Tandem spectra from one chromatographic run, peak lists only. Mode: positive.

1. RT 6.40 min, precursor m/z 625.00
m/z|Rel. Int.
148.040|202
149.025|114
151.033|80
171.102|79
211.094|112
222.128|112
230.118|267
236.144|190
267.121|108
316.191|137
405.312|87
455.226|999
456.229|212
471.192|72

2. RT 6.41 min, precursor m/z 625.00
m/z|Rel. Int.
84.960|81
135.081|97
148.040|219
149.024|104
211.095|106
222.128|92
230.118|285
236.144|202
267.120|115
272.238|111
316.191|230
350.137|90
455.225|999
456.229|213

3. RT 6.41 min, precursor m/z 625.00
m/z|Rel. Int.
84.960|126
135.081|143
148.039|214
149.024|131
230.118|297
236.144|248
252.175|127
267.121|115
272.238|197
279.094|121
316.192|351
350.137|150
455.226|999
456.230|207

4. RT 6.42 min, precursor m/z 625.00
m/z|Rel. Int.
84.960|318
135.081|267
148.040|259
149.024|258
201.047|244
230.118|353
236.144|464
252.176|252
270.222|255
272.238|508
279.094|274
316.191|556
350.137|249
455.225|999

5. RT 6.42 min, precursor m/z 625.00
m/z|Rel. Int.
84.960|708
149.024|465
201.047|604
236.144|808
252.176|445
254.192|464
258.221|498
270.222|588
272.238|967
279.095|668
316.192|759
455.225|999
480.258|837
521.330|445

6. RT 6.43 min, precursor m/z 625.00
m/z|Rel. Int.
84.961|601
201.048|501
236.144|433
252.176|359
254.192|380
258.223|468
266.192|381
270.222|451
272.237|521
279.093|472
449.169|999
480.257|749
521.330|369
601.321|409

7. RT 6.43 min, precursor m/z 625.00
m/z|Rel. Int.
84.960|207
201.047|186
234.114|222
254.192|159
258.222|154
266.191|163
270.222|172
272.238|166
279.093|177
449.169|999
450.173|225
480.257|220
521.330|149
601.319|230

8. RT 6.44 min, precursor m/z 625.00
m/z|Rel. Int.
84.960|121
149.025|81
201.047|109
234.114|217
258.223|99
266.192|89
270.222|89
279.095|110
449.169|999
450.173|242
465.142|89
480.257|80
521.329|83
601.320|139

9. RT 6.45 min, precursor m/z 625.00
m/z|Rel. Int.
84.960|80
149.024|52
201.048|64
234.114|233
254.191|47
258.222|67
266.192|56
270.222|58
279.094|66
449.169|999
450.172|246
465.142|95
521.329|53
601.320|78

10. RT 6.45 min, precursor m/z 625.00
m/z|Rel. Int.
84.960|54
149.024|52
173.096|40
201.047|52
205.098|50
234.113|228
258.222|44
270.222|42
279.094|55
449.169|999
450.172|248
451.176|40
465.142|85
521.330|42

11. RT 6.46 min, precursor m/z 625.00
m/z|Rel. Int.
84.960|48
148.039|44
149.024|52
182.118|48
205.098|71
230.118|45
234.113|254
279.094|44
303.205|59
309.159|47
449.169|999
450.172|236
465.142|80
530.266|55

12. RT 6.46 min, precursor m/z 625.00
m/z|Rel. Int.
148.040|75
149.025|62
182.118|98
205.098|91
230.118|73
234.114|247
303.205|123
309.158|71
428.328|55
449.169|999
450.172|236
465.142|83
508.285|59
530.267|93

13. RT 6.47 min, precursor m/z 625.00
m/z|Rel. Int.
84.961|85
100.040|106
148.040|141
182.118|199
205.098|133
230.119|136
234.115|252
303.205|236
309.158|99
428.327|108
449.169|999
450.173|239
508.285|135
530.267|194

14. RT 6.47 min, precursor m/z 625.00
m/z|Rel. Int.
100.040|200
148.040|234
182.118|345
205.098|188
230.118|208
234.117|299
303.205|420
309.158|133
428.327|226
449.169|999
450.172|226
508.284|241
530.267|388
571.179|187

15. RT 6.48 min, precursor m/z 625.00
m/z|Rel. Int.
100.039|314
148.040|405
182.118|648
230.118|351
234.122|555
303.205|754
329.137|463
428.327|430
439.357|416
449.169|999
455.226|559
508.285|495
530.266|764
571.179|538

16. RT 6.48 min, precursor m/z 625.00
m/z|Rel. Int.
182.118|218
234.127|290
303.205|236
329.137|451
421.347|217
428.328|151
439.358|460
449.169|180
455.226|999
456.230|217
499.238|160
508.285|177
530.267|251
571.180|275

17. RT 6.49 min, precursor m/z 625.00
m/z|Rel. Int.
234.128|124
270.222|62
329.137|331
421.347|135
439.357|287
440.362|89
455.226|999
456.229|218
471.193|63
499.238|90
521.330|61
571.180|89
597.378|83
615.390|66

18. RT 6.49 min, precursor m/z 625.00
m/z|Rel. Int.
171.102|62
227.128|51
234.128|76
329.137|303
330.140|52
421.347|86
439.357|190
440.360|56
455.225|999
456.229|219
471.191|60
499.238|52
521.331|52
597.378|55

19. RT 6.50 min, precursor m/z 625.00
m/z|Rel. Int.
125.097|53
149.024|53
171.102|61
227.129|51
234.128|53
289.189|56
329.137|353
330.140|61
415.233|48
421.347|57
439.357|129
455.226|999
456.229|220
471.192|67

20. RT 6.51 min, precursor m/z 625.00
m/z|Rel. Int.
91.055|56
105.034|56
149.023|74
171.103|65
207.066|56
289.189|124
313.105|59
329.137|481
330.139|79
439.357|100
455.225|999
456.229|213
471.191|68
521.330|53

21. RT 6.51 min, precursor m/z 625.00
m/z|Rel. Int.
84.960|79
91.055|90
105.034|113
149.024|141
207.066|97
270.222|75
289.189|297
313.105|155
329.137|840
330.140|140
439.358|84
455.225|999
456.229|215
521.328|98

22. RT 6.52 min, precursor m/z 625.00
m/z|Rel. Int.
84.960|108
91.055|122
105.034|134
149.024|178
207.066|127
289.189|419
313.106|236
329.136|999
330.140|163
373.218|106
455.225|581
456.229|121
521.330|109
541.169|105

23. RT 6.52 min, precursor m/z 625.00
m/z|Rel. Int.
84.960|130
91.055|131
105.034|166
149.024|238
201.048|122
207.066|187
289.189|430
313.106|292
329.136|999
330.140|168
373.219|141
453.336|117
455.225|315
541.168|152

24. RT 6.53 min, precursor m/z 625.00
m/z|Rel. Int.
105.034|202
149.024|388
207.066|348
229.048|273
280.207|270
289.190|412
313.105|411
329.137|999
330.141|164
373.220|248
453.116|266
453.336|297
455.227|221
541.169|237

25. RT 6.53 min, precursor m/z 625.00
m/z|Rel. Int.
84.960|262
149.024|833
207.066|828
229.048|721
280.206|709
289.190|390
313.106|542
329.137|999
373.220|484
453.117|766
453.336|683
455.226|267
471.347|257
541.169|427

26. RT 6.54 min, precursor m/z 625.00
m/z|Rel. Int.
84.960|235
149.024|947
201.047|211
207.066|945
229.048|853
280.207|818
313.106|374
329.137|450
373.220|548
453.116|999
453.336|643
454.120|208
471.347|272
541.169|320

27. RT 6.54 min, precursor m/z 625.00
m/z|Rel. Int.
84.960|207
149.024|904
207.066|856
229.048|793
236.163|189
265.109|181
280.207|651
313.105|179
329.137|189
373.219|578
453.116|999
453.336|412
454.120|214
541.169|208

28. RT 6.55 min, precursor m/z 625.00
m/z|Rel. Int.
84.960|206
149.024|884
207.066|889
229.048|777
236.164|192
265.108|195
279.094|192
280.206|525
373.220|782
453.116|999
453.336|265
454.119|200
461.142|257
541.169|194

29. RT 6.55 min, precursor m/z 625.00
m/z|Rel. Int.
84.960|215
149.024|659
201.047|208
207.066|679
229.047|539
265.108|193
279.095|204
280.206|299
317.220|267
373.220|999
374.224|172
453.116|674
461.143|252
541.168|185

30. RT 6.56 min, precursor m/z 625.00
m/z|Rel. Int.
84.960|190
149.024|401
196.133|184
201.047|158
207.066|417
229.048|307
265.108|155
279.094|175
317.220|388
373.220|999
374.223|172
453.116|364
461.143|185
541.170|175

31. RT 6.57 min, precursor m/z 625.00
m/z|Rel. Int.
84.960|158
114.055|147
149.024|265
196.134|202
201.047|140
207.066|298
229.048|172
279.093|142
317.220|428
373.220|999
374.223|169
453.116|206
461.143|137
541.168|141

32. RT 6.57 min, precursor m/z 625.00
m/z|Rel. Int.
84.960|143
114.055|145
149.024|270
196.133|162
201.047|140
207.066|266
229.048|165
266.191|122
279.094|149
317.221|374
373.220|999
374.223|177
453.116|191
461.142|114

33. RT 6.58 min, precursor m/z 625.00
m/z|Rel. Int.
84.960|129
149.024|263
196.134|113
207.066|273
229.048|177
265.108|115
266.191|108
279.094|125
317.221|242
373.220|999
374.223|173
416.317|146
453.116|210
461.142|124

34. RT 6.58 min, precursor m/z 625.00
m/z|Rel. Int.
84.960|110
149.024|253
201.047|95
207.065|281
229.048|194
265.107|106
279.093|93
282.222|159
317.220|133
373.220|999
374.223|173
416.316|256
453.115|235
461.142|136

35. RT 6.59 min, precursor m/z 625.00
m/z|Rel. Int.
84.960|100
149.024|234
201.046|86
207.066|245
229.048|162
265.108|136
266.191|84
279.094|91
282.222|248
373.220|999
374.223|184
416.316|317
453.116|211
461.143|158

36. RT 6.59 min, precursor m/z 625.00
m/z|Rel. Int.
84.960|87
149.023|188
207.066|194
229.048|106
265.108|132
266.191|72
279.094|79
282.222|290
373.220|999
374.223|179
416.316|275
417.320|73
453.116|164
461.143|146

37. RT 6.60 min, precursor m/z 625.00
m/z|Rel. Int.
84.960|89
149.024|153
201.047|76
207.066|172
252.176|97
265.107|133
279.093|79
282.222|282
373.220|999
374.223|185
416.316|211
447.293|71
453.116|123
461.142|148

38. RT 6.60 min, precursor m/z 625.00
m/z|Rel. Int.
84.960|96
149.024|124
200.202|101
207.066|150
236.143|101
252.175|131
265.108|118
282.222|220
373.220|999
374.223|181
416.316|116
447.292|78
453.115|95
461.142|125

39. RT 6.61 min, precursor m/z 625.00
m/z|Rel. Int.
84.960|97
149.024|124
200.201|86
207.066|131
236.144|144
252.175|157
265.107|110
279.093|87
282.222|136
373.220|999
374.223|173
453.116|83
461.142|96
565.356|80

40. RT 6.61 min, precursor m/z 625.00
m/z|Rel. Int.
84.960|106
149.023|134
207.066|142
222.148|98
236.144|166
252.175|166
265.108|88
303.204|92
373.220|999
374.223|185
447.294|104
453.116|103
461.142|82
565.356|92

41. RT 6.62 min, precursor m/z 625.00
m/z|Rel. Int.
84.960|129
149.024|160
201.047|107
207.066|151
222.149|120
236.144|193
252.176|144
266.191|121
303.205|107
373.220|999
374.222|183
447.293|131
453.117|120
565.356|121

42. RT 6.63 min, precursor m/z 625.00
m/z|Rel. Int.
84.960|134
149.024|155
201.047|121
207.066|158
222.148|131
236.144|181
266.191|167
279.094|145
303.204|132
373.219|999
374.223|184
447.292|192
453.116|120
565.355|131

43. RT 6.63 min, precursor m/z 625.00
m/z|Rel. Int.
84.960|169
149.024|177
159.080|158
201.047|149
207.066|173
236.144|175
266.191|253
279.094|163
303.204|148
313.181|124
373.220|999
374.223|167
447.293|286
565.356|162

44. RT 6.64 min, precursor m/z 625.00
m/z|Rel. Int.
84.960|212
149.024|173
159.081|440
201.047|191
207.066|191
236.144|166
266.192|306
279.093|185
313.181|335
373.219|999
374.224|164
447.292|422
461.271|158
565.357|186

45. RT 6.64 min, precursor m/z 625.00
m/z|Rel. Int.
84.960|322
149.024|233
159.081|893
201.047|277
203.107|255
207.066|239
266.191|373
279.095|306
303.169|666
313.181|690
329.136|342
373.219|999
447.293|722
461.272|250

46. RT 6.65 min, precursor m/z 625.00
m/z|Rel. Int.
84.960|135
159.081|431
201.047|134
203.107|126
207.066|106
266.192|139
279.094|124
303.168|999
304.172|166
313.181|359
329.137|199
373.219|325
447.293|367
461.271|108

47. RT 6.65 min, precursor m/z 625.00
m/z|Rel. Int.
84.960|54
137.060|56
149.024|43
159.081|134
201.047|46
207.066|44
279.094|50
303.169|999
304.172|164
313.180|108
329.137|78
373.220|96
447.292|153
461.271|45

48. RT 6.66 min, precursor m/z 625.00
m/z|Rel. Int.
84.960|30
137.060|45
159.081|47
201.048|28
279.095|30
303.168|999
303.345|35
304.172|173
313.180|35
329.136|30
373.218|36
447.293|103
461.270|24
557.221|26

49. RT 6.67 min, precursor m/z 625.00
m/z|Rel. Int.
84.960|21
89.035|23
137.060|38
279.094|18
303.169|999
303.345|41
304.172|172
305.175|22
373.217|17
375.301|21
447.293|118
448.296|26
557.221|91
558.224|23

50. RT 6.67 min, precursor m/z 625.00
m/z|Rel. Int.
84.960|24
89.035|22
137.060|33
272.238|22
279.094|22
303.168|999
303.344|38
304.171|172
305.174|22
375.301|42
447.293|159
448.296|35
557.221|167
558.223|39

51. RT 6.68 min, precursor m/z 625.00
m/z|Rel. Int.
84.960|35
137.060|31
201.047|27
272.237|29
279.095|31
303.168|999
303.345|34
304.172|165
367.136|33
375.301|77
447.293|251
448.296|52
557.220|303
558.224|77

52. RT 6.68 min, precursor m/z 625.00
m/z|Rel. Int.
84.960|63
201.047|54
272.237|56
279.094|59
281.100|49
282.222|56
303.168|999
304.171|153
367.136|56
375.301|145
447.293|539
448.296|120
557.220|544
558.224|136

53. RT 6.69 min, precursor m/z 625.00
m/z|Rel. Int.
84.960|99
201.047|81
272.238|81
279.094|89
282.223|116
303.168|752
304.172|118
323.150|80
367.137|73
375.301|178
447.293|999
448.297|213
557.221|701
558.223|171

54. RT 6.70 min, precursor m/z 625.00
m/z|Rel. Int.
84.960|89
201.047|71
248.144|58
272.238|58
279.093|73
282.222|95
287.174|59
303.168|268
323.149|63
375.300|92
447.293|999
448.296|214
557.221|376
558.225|92

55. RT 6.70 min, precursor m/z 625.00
m/z|Rel. Int.
84.960|76
187.075|47
201.047|72
248.144|53
272.238|51
279.095|75
282.222|62
284.237|44
303.168|82
323.151|47
447.293|999
448.296|226
461.272|42
557.221|170

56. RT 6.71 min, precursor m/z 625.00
m/z|Rel. Int.
84.960|61
187.076|60
201.047|52
266.191|33
272.238|38
279.094|58
281.052|31
284.237|37
407.111|165
447.293|999
448.297|222
494.272|70
569.257|68
609.382|42

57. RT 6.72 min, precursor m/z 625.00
m/z|Rel. Int.
84.960|57
187.076|46
201.047|52
207.066|35
279.094|60
325.033|43
401.094|44
407.111|246
408.115|37
447.293|999
448.296|228
494.273|85
569.257|80
609.381|41

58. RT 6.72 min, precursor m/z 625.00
m/z|Rel. Int.
84.960|51
201.047|48
242.955|37
279.095|55
325.033|55
373.200|36
401.095|53
407.112|268
408.115|44
447.293|999
448.296|215
494.272|76
569.257|89
609.382|40

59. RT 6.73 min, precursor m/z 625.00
m/z|Rel. Int.
84.960|53
201.047|46
279.094|46
287.174|114
325.033|47
331.236|54
401.094|50
407.111|261
408.114|41
447.293|999
448.296|216
494.272|58
569.257|76
609.381|41

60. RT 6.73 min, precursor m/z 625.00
m/z|Rel. Int.
84.960|51
201.048|50
210.149|49
266.190|37
279.094|48
287.173|429
288.177|74
331.236|149
401.095|40
407.111|191
447.293|999
448.296|222
569.258|56
609.382|38

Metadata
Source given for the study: cover crops
Setting: hydroponic
Material: root exudate
Method: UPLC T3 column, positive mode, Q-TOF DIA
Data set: CoverCrop RootExudates LCMS/MS DIA
Repository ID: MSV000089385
